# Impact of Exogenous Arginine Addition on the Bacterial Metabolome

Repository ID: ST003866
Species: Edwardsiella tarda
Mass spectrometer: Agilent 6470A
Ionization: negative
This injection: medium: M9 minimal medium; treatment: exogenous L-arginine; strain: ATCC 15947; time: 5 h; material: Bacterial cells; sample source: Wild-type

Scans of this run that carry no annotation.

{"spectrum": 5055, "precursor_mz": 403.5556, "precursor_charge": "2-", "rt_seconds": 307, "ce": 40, "MZ": [78.9579, 96.9683, 134.0460, 158.9243, 174.9792, 208.0374, 211.0004, 272.9565, 336.0281, 339.0772, 357.0886, 381.0876, 382.5493, 403.5549, 408.0103, 461.0564, 728.1518], "intensity": [999, 72, 338, 102, 30, 21, 44, 32, 61, 44, 24, 22, 60, 123, 24, 22, 79]}

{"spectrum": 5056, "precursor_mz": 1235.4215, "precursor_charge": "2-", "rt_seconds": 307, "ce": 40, "MZ": [177.0158, 186.0770, 198.0395, 202.9954, 214.0711, 216.0510, 219.2025, 221.0054, 280.0434, 281.0475, 300.0722, 308.8419, 449.1785, 543.0836, 561.0949, 670.2078, 688.2173, 887.2657, 1061.3452, 1061.8380, 1091.3555, 1091.8605, 1141.8875, 1142.3724, 1142.8817, 1225.4218, 1226.4181, 1235.4260], "intensity": [20, 13, 12, 11, 58, 14, 20, 26, 142, 11, 11, 11, 14, 36, 13, 23, 41, 26, 17, 12, 29, 12, 39, 28, 13, 14, 12, 999]}

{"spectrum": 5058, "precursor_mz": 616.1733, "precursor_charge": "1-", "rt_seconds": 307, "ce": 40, "MZ": [50.0801, 78.9578, 82.0284, 82.9870, 98.9375, 102.0547, 128.0341, 146.0334, 146.0444, 220.1224, 237.0635, 239.0663, 257.0782, 301.0650, 516.1558, 538.4091, 616.1768], "intensity": [53, 114, 72, 55, 62, 134, 999, 62, 343, 404, 69, 75, 113, 61, 458, 68, 425]}

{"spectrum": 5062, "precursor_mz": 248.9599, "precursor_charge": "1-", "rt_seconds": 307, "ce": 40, "MZ": [65.0012, 81.0133, 82.0184, 101.0195, 112.9843, 145.0092, 160.9850, 165.0154, 181.8789, 185.0213, 240.8828], "intensity": [53, 64, 48, 46, 999, 99, 47, 107, 41, 65, 52]}

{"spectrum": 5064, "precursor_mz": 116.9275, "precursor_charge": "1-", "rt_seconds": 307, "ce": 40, "MZ": [73.0282, 99.9245, 100.9246, 116.9276], "intensity": [20, 175, 17, 999]}

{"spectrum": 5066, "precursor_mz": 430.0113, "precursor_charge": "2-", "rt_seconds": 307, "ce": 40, "MZ": [78.9578, 134.0460, 230.8550, 781.0629], "intensity": [999, 29, 37, 67]}

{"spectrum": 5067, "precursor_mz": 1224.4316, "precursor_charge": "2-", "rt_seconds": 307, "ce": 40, "MZ": [177.0156, 186.0759, 198.0398, 214.0712, 216.0505, 218.3496, 221.0059, 258.0619, 280.0432, 298.0529, 300.0712, 306.0930, 306.2177, 449.1770, 545.1585, 670.2047, 688.2173, 689.2199, 887.2656, 1080.3655, 1080.8665, 1130.8926, 1131.3842, 1131.8801, 1215.4307, 1215.9221, 1216.4216, 1224.4294], "intensity": [18, 14, 15, 96, 21, 11, 25, 8, 70, 9, 14, 10, 10, 17, 9, 13, 49, 11, 21, 10, 8, 30, 29, 8, 28, 25, 10, 999]}

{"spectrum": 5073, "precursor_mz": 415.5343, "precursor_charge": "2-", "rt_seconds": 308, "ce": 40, "MZ": [60.5511, 71.2472, 71.7723, 78.9577, 91.0605, 96.9678, 104.2808, 108.2113, 123.8240, 134.0451, 137.5204, 217.5787, 303.4572, 437.6581, 752.1171], "intensity": [32, 36, 29, 999, 30, 36, 31, 29, 34, 44, 29, 487, 42, 36, 52]}

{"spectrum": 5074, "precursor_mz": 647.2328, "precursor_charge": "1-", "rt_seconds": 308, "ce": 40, "MZ": [102.0550, 127.0502, 128.0342, 146.0452, 220.8705, 304.2250, 310.3261, 313.1466, 392.7282, 647.2288], "intensity": [149, 97, 999, 236, 302, 60, 57, 71, 66, 440]}

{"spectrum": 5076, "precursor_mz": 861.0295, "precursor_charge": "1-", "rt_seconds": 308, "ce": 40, "MZ": [78.9577, 127.9589, 134.0460, 158.9243, 214.8605, 220.8768, 230.8547, 292.8114, 309.8130, 310.8217, 324.8001, 347.8993, 541.9025, 625.9523, 843.0159, 861.0323], "intensity": [651, 106, 140, 139, 134, 427, 206, 534, 315, 989, 999, 118, 225, 128, 195, 464]}

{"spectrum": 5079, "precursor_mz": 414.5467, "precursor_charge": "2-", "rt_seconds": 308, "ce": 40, "MZ": [75.1729, 78.9578, 86.4775, 104.3975, 111.9083, 125.2507, 126.0722, 144.1406, 149.0915, 178.0720, 191.2142, 221.6585, 221.6835, 228.3666, 252.6096], "intensity": [44, 999, 42, 41, 42, 47, 47, 42, 44, 48, 46, 96, 155, 46, 45]}

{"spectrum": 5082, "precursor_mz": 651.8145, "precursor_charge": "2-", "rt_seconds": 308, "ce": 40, "MZ": [96.0078, 111.0190, 112.0386, 113.0342, 114.0183, 127.0498, 128.0342, 131.0448, 167.0823, 186.1235, 191.9431, 194.1303, 203.0570, 217.5568, 224.8131, 226.1245, 337.1528, 394.1699, 514.2053, 620.7990, 621.2960, 629.8075, 633.2537, 642.8077, 643.3107, 651.8146, 762.0812, 904.9962], "intensity": [267, 56, 55, 59, 148, 79, 92, 80, 58, 53, 52, 50, 50, 145, 67, 60, 80, 51, 161, 160, 53, 90, 80, 404, 198, 999, 51, 59]}

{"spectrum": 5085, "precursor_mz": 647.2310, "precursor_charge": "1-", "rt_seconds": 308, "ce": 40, "MZ": [78.9579, 82.0285, 102.0544, 127.0502, 128.0340, 146.0450, 222.7673, 222.7898, 239.0664, 275.0881, 629.2264, 647.2332], "intensity": [85, 63, 167, 89, 999, 169, 76, 172, 97, 66, 82, 388]}

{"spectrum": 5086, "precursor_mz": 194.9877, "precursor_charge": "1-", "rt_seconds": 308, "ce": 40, "MZ": [65.0383, 92.9278, 93.0334, 121.0290, 123.0442, 130.9913, 194.9890], "intensity": [21, 43, 23, 21, 33, 999, 97]}

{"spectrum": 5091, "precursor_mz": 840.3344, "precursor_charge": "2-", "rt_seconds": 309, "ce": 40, "MZ": [127.0495, 128.0340, 134.3071, 173.9810, 186.4926, 187.1138, 189.0876, 202.0720, 220.5276, 220.5543, 299.0758, 365.0849, 395.1028, 481.5016, 493.0809, 660.2726, 681.9473, 694.8812, 831.3344, 831.8254, 1205.5956, 1564.6630], "intensity": [114, 999, 88, 118, 122, 96, 123, 119, 387, 183, 197, 106, 188, 118, 137, 130, 104, 125, 180, 123, 118, 125]}

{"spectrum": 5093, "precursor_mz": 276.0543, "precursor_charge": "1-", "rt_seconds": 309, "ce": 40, "MZ": [83.0519, 157.1975, 166.0496, 172.9375, 224.8161, 229.8727, 276.0555], "intensity": [482, 493, 817, 566, 981, 597, 999]}

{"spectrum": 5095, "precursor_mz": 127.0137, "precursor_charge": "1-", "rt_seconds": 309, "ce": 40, "MZ": [77.9446, 83.0489, 86.0233, 100.0389, 127.0135], "intensity": [40, 69, 107, 47, 999]}

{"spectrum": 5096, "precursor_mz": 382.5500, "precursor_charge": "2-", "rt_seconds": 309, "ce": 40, "MZ": [64.5615, 71.0129, 76.4467, 78.9578, 96.9682, 115.0019, 134.0460, 158.9247, 162.0763, 179.6941, 206.0673, 223.7778, 273.2426, 315.0215, 382.5506], "intensity": [54, 63, 58, 993, 135, 106, 999, 92, 68, 63, 242, 211, 61, 105, 145]}

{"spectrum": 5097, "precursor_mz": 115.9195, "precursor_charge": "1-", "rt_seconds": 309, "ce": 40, "MZ": [73.0282, 74.0234, 98.0235, 99.9245, 100.9248, 115.9195], "intensity": [47, 20, 15, 616, 16, 999]}

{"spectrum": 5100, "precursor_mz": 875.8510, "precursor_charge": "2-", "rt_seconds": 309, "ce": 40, "MZ": [124.0387, 126.0544, 127.0497, 128.0341, 129.0651, 138.0552, 143.0811, 154.0488, 166.0491, 175.0601, 184.0591, 202.0706, 218.2406, 218.2676, 218.9565, 242.1101, 282.1097, 358.1026, 371.1541, 405.1509, 543.2455, 548.2085, 601.2436, 660.2700, 858.3057, 866.8479, 875.8475, 920.3677], "intensity": [26, 9, 26, 95, 9, 9, 11, 10, 13, 21, 14, 38, 39, 61, 14, 10, 16, 30, 14, 14, 11, 29, 10, 34, 11, 34, 999, 14]}

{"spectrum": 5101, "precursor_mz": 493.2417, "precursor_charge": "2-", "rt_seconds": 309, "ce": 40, "MZ": [78.9577, 87.3519, 93.3711, 95.4005, 111.0184, 116.0699, 128.0340, 136.0506, 153.0746, 179.0812, 187.2946, 204.0526, 219.0883, 230.3277, 234.1291, 242.8528, 247.3107, 271.1205, 316.1405, 319.1456, 351.5020, 357.3018, 433.2516, 652.3335], "intensity": [417, 103, 109, 116, 387, 291, 166, 123, 120, 199, 125, 185, 999, 145, 131, 147, 117, 146, 720, 133, 119, 116, 140, 423]}

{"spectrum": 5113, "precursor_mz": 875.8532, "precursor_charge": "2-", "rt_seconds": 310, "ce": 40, "MZ": [124.0390, 127.0496, 128.0342, 129.0653, 141.0656, 142.0497, 166.0486, 188.1706, 202.0713, 212.8999, 218.9575, 282.1081, 303.4280, 303.4597, 358.1026, 395.9551, 405.1516, 543.0508, 548.2085, 660.2684, 694.4338, 866.8544, 867.3411, 875.8470, 1559.4891], "intensity": [18, 24, 65, 14, 11, 22, 23, 10, 58, 11, 12, 14, 12, 18, 17, 11, 22, 11, 45, 32, 18, 40, 19, 999, 13]}

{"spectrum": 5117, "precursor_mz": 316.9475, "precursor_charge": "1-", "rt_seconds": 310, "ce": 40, "MZ": [58.0434, 112.9843, 180.9726, 192.9907, 214.9939], "intensity": [69, 999, 133, 136, 119]}

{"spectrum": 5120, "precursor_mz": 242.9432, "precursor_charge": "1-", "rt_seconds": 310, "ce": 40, "MZ": [92.9944, 118.9652, 128.9957, 138.1578, 146.9601, 174.9551, 174.9998, 198.9993, 220.9098], "intensity": [33, 180, 103, 25, 754, 999, 27, 40, 143]}

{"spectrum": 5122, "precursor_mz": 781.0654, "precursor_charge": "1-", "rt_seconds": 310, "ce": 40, "MZ": [78.9577, 214.8598, 230.8546, 232.8715, 245.8432, 247.8583, 284.9030, 347.8988, 480.6969, 518.5278, 564.0020, 781.0704], "intensity": [999, 488, 483, 127, 153, 164, 181, 163, 123, 135, 198, 738]}

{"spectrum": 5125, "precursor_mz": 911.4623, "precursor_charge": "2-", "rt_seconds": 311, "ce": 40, "MZ": [127.0500, 128.0341, 145.0618, 153.0663, 167.0454, 180.0770, 180.1141, 181.0617, 198.0883, 198.1247, 221.4651, 223.1568, 224.1050, 237.0992, 242.1136, 255.1092, 272.1387, 339.2507, 370.1711, 450.1660, 454.2078, 468.1769, 472.2192, 893.4366, 902.4545, 902.9555, 903.4629, 911.4686], "intensity": [103, 40, 22, 20, 20, 21, 47, 16, 28, 17, 49, 18, 45, 68, 79, 126, 22, 18, 17, 31, 25, 27, 31, 31, 178, 117, 16, 999]}

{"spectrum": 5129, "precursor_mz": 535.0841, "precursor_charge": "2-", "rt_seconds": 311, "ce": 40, "MZ": [74.0237, 78.9578, 92.1189, 96.9683, 128.0339, 134.0458, 158.9240, 195.8140, 224.2190, 224.2410, 408.0190, 535.0833, 855.6909], "intensity": [54, 999, 64, 111, 67, 106, 84, 52, 86, 119, 60, 214, 56]}

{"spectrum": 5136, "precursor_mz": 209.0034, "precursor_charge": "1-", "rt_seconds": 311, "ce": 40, "MZ": [53.9572, 68.9945, 87.9241, 92.9945, 104.9942, 120.9386, 120.9902, 121.0284, 123.9456, 125.0008, 125.9407, 139.0024, 142.9915, 145.0072, 165.0179, 180.9898, 188.9978, 209.0055], "intensity": [57, 79, 125, 426, 511, 65, 53, 322, 74, 672, 65, 112, 199, 999, 195, 87, 194, 524]}

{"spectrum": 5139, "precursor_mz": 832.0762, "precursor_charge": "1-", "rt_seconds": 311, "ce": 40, "MZ": [78.9578, 218.9039, 221.8430, 221.8641, 233.0853, 280.8607, 314.9290, 334.3539, 334.9068, 366.8734, 529.9518, 614.0250, 832.0767], "intensity": [511, 106, 379, 120, 118, 368, 126, 123, 141, 105, 153, 160, 999]}

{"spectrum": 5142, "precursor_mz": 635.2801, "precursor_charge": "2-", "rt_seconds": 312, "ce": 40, "MZ": [95.0232, 96.0077, 98.0230, 99.0182, 113.0343, 125.0340, 127.0501, 128.0340, 145.0606, 152.0699, 184.0719, 187.1186, 191.0806, 201.0978, 218.7402, 242.0939, 260.1024, 357.1977, 363.1285, 381.1412, 411.1512, 611.2704, 620.2739, 620.7722, 626.2756, 626.7691, 635.2780, 841.3956], "intensity": [26, 52, 28, 26, 20, 20, 80, 54, 129, 24, 42, 28, 21, 29, 63, 35, 42, 22, 23, 99, 93, 22, 100, 31, 89, 39, 999, 31]}

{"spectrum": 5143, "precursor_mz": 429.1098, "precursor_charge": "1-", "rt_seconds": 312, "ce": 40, "MZ": [78.9579, 96.9683, 357.0888, 429.1095], "intensity": [999, 98, 64, 233]}

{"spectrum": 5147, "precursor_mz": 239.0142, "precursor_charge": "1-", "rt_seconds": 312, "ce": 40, "MZ": [59.0131, 68.9184, 74.9477, 78.9987, 102.9558, 111.0048, 135.0052, 155.0123, 175.0183, 181.8970, 183.9115, 195.0258, 218.2193, 218.2458, 239.0171], "intensity": [142, 142, 140, 149, 635, 184, 312, 407, 277, 506, 736, 165, 424, 999, 707]}

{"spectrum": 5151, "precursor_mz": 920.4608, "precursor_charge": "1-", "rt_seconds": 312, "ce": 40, "MZ": [113.0348, 116.0709, 124.0394, 127.0502, 128.0340, 129.1018, 155.0837, 208.1553, 221.7450, 259.1807, 434.0331, 531.4182, 704.7598, 876.4572, 920.4743], "intensity": [255, 209, 120, 224, 150, 168, 152, 134, 561, 157, 141, 155, 147, 156, 999]}

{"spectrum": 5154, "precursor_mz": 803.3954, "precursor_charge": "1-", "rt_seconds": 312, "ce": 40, "MZ": [74.0642, 78.9577, 82.0285, 124.0962, 127.0500, 128.0341, 139.9946, 141.0658, 145.0604, 165.0533, 170.0924, 185.0557, 352.2003, 559.0540, 578.2481, 803.3934], "intensity": [60, 89, 179, 82, 516, 743, 71, 479, 93, 65, 82, 316, 158, 81, 110, 999]}

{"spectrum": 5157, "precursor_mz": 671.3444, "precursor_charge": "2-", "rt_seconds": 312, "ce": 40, "MZ": [96.0076, 98.0232, 102.0431, 113.0344, 127.0502, 128.0338, 128.7352, 133.4721, 165.1029, 170.0933, 180.0767, 200.1407, 221.7823, 221.8081, 226.1547, 323.1734, 326.1836, 382.2210, 394.3783, 397.2279, 648.8296, 649.3237, 653.8265, 662.3366, 662.8382, 663.3306, 671.3424], "intensity": [117, 60, 26, 59, 98, 76, 28, 27, 31, 44, 36, 46, 49, 78, 61, 42, 42, 50, 33, 34, 34, 46, 57, 314, 101, 38, 999]}

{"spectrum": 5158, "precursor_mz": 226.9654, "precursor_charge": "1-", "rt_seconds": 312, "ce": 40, "MZ": [84.8796, 92.9948, 130.9823, 135.0052, 137.0010, 142.9919, 158.9768, 162.9981, 180.9903, 207.0083], "intensity": [63, 352, 426, 76, 109, 727, 391, 999, 184, 95]}

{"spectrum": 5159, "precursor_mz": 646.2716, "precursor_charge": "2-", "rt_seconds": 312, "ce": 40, "MZ": [96.0076, 98.0232, 110.0230, 119.0487, 127.0498, 128.0337, 145.0604, 184.0706, 217.5646, 217.6658, 224.7992, 224.8199, 235.0236, 236.9020, 269.3218, 381.1420, 396.2254, 403.1241, 411.1460, 616.2610, 622.2638, 622.7581, 628.2651, 631.2620, 631.7670, 637.2653, 637.7722, 646.2667], "intensity": [306, 101, 94, 103, 318, 382, 183, 126, 162, 86, 90, 137, 92, 93, 92, 165, 109, 135, 111, 182, 291, 151, 116, 737, 318, 581, 219, 999]}

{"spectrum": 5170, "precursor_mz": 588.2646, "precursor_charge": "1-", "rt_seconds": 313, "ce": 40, "MZ": [78.9576, 88.0390, 96.0075, 109.0478, 113.0348, 128.0336, 129.0491, 130.0608, 138.9624, 142.0610, 160.0721, 180.1019, 217.7712, 217.7885, 223.1085, 224.7917, 224.8150, 231.9755, 289.7217, 312.1566, 588.2635], "intensity": [364, 354, 171, 84, 84, 111, 82, 96, 92, 89, 78, 204, 126, 88, 135, 98, 155, 94, 94, 212, 999]}

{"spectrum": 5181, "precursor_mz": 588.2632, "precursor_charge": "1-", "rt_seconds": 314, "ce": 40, "MZ": [78.9581, 88.0393, 96.0076, 110.0235, 127.0504, 128.0337, 130.0611, 149.1368, 165.1993, 180.1011, 217.7971, 223.1092, 224.8233, 281.9185, 312.1544, 342.7067, 389.7244, 571.2603, 574.2509, 588.2685], "intensity": [573, 822, 395, 143, 176, 262, 313, 144, 146, 199, 171, 205, 262, 152, 279, 154, 164, 187, 151, 999]}

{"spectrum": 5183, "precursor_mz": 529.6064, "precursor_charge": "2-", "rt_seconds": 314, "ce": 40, "MZ": [78.9577, 85.2352, 89.6600, 96.9681, 100.0027, 111.0186, 134.0459, 144.0293, 148.0620, 158.9243, 211.0006, 218.1086, 238.1150, 303.4547, 346.0570, 450.0781, 463.0694, 466.1130, 776.9240, 809.8962, 915.1792], "intensity": [999, 58, 65, 151, 701, 453, 433, 548, 225, 79, 210, 713, 72, 101, 100, 91, 102, 60, 86, 80, 315]}

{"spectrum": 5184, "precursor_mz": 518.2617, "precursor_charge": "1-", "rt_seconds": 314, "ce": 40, "MZ": [78.9577, 96.9680, 109.0388, 118.9093, 127.0502, 128.0342, 146.9369, 147.0442, 164.0705, 275.1046, 377.0525, 518.2636], "intensity": [578, 171, 175, 127, 674, 687, 132, 195, 167, 999, 128, 749]}

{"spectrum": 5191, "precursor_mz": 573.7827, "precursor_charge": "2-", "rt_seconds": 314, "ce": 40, "MZ": [85.0403, 87.4320, 88.0391, 96.0080, 98.0236, 124.4436, 127.0497, 128.0337, 154.0971, 173.6009, 216.1358, 217.0978, 221.6660, 238.1192, 273.1344, 279.1825, 291.1465, 321.1584, 323.1722, 327.1667, 328.1666, 424.1849, 522.0237, 555.2502, 564.7758, 565.2770, 573.7817, 912.0813], "intensity": [55, 61, 338, 320, 77, 58, 134, 157, 92, 55, 96, 292, 248, 177, 69, 87, 179, 138, 84, 177, 71, 189, 77, 63, 962, 404, 999, 68]}

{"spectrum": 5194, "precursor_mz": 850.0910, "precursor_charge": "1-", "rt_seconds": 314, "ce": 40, "MZ": [78.9577, 128.0340, 220.8190, 220.8454, 280.8598, 809.1691, 832.0820], "intensity": [312, 154, 285, 534, 373, 152, 999]}

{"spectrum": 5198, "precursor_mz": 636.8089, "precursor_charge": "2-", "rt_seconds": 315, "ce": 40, "MZ": [88.0391, 96.0078, 98.0230, 113.0340, 127.0497, 128.0337, 145.0608, 151.0860, 185.0541, 195.0771, 218.8999, 222.1236, 225.1706, 240.1351, 282.1933, 300.2017, 344.2272, 354.1779, 583.2695, 605.2935, 606.2854, 614.2925, 614.7889, 621.2758, 627.2939, 627.8007, 628.2975, 636.8080], "intensity": [151, 145, 91, 66, 120, 67, 53, 57, 50, 143, 263, 99, 95, 77, 226, 168, 53, 75, 62, 80, 53, 84, 78, 66, 122, 399, 195, 999]}

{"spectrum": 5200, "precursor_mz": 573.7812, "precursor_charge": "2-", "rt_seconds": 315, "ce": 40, "MZ": [88.0389, 96.0078, 113.0344, 127.0498, 128.0344, 161.0547, 184.1084, 186.1244, 216.1359, 217.0971, 238.1190, 291.1455, 303.4399, 321.1577, 327.1678, 368.7929, 424.1836, 564.7764, 565.2752, 565.7908, 573.7814, 585.1744, 695.2605, 705.3826], "intensity": [403, 394, 109, 117, 159, 59, 67, 87, 80, 282, 185, 278, 100, 141, 152, 88, 204, 999, 347, 115, 949, 79, 102, 123]}

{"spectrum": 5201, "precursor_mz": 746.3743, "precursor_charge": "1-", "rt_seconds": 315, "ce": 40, "MZ": [102.0546, 109.0397, 127.0500, 128.0338, 146.0444, 155.1364, 182.1817, 220.2080, 257.0913, 599.3340, 656.0926, 746.3812], "intensity": [150, 125, 328, 642, 183, 100, 100, 410, 122, 117, 101, 999]}

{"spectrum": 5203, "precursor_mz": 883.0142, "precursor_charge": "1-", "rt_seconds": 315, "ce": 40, "MZ": [78.9578, 84.9503, 89.9311, 134.0461, 220.8790, 224.8167, 230.8540, 247.8588, 284.9016, 332.9933, 391.9904, 404.3495, 544.3811, 585.3141, 732.5400, 841.0046], "intensity": [999, 231, 208, 617, 224, 403, 867, 372, 472, 280, 645, 295, 316, 267, 298, 851]}

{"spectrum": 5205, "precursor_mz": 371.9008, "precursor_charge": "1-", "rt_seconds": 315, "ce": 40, "MZ": [78.9576, 143.0703, 166.0689, 204.0526, 235.9248, 241.0729, 311.8046, 340.1176], "intensity": [313, 999, 124, 185, 348, 204, 131, 278]}

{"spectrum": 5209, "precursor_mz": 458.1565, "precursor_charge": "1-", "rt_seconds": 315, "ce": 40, "MZ": [78.9580, 96.0077, 119.0491, 180.0662, 423.1213, 440.1469, 458.1539], "intensity": [533, 390, 947, 376, 812, 999, 374]}

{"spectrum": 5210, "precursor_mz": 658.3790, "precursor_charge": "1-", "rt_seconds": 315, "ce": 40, "MZ": [78.9579, 88.0389, 96.0074, 110.0236, 127.0497, 128.0340, 135.1270, 155.0815, 186.1230, 199.0718, 383.1947, 658.3884], "intensity": [72, 214, 91, 70, 146, 999, 63, 167, 108, 297, 79, 756]}

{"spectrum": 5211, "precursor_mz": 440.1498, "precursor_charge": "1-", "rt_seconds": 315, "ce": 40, "MZ": [66.0227, 78.9578, 180.0656, 235.9264, 423.1176], "intensity": [379, 684, 999, 520, 432]}
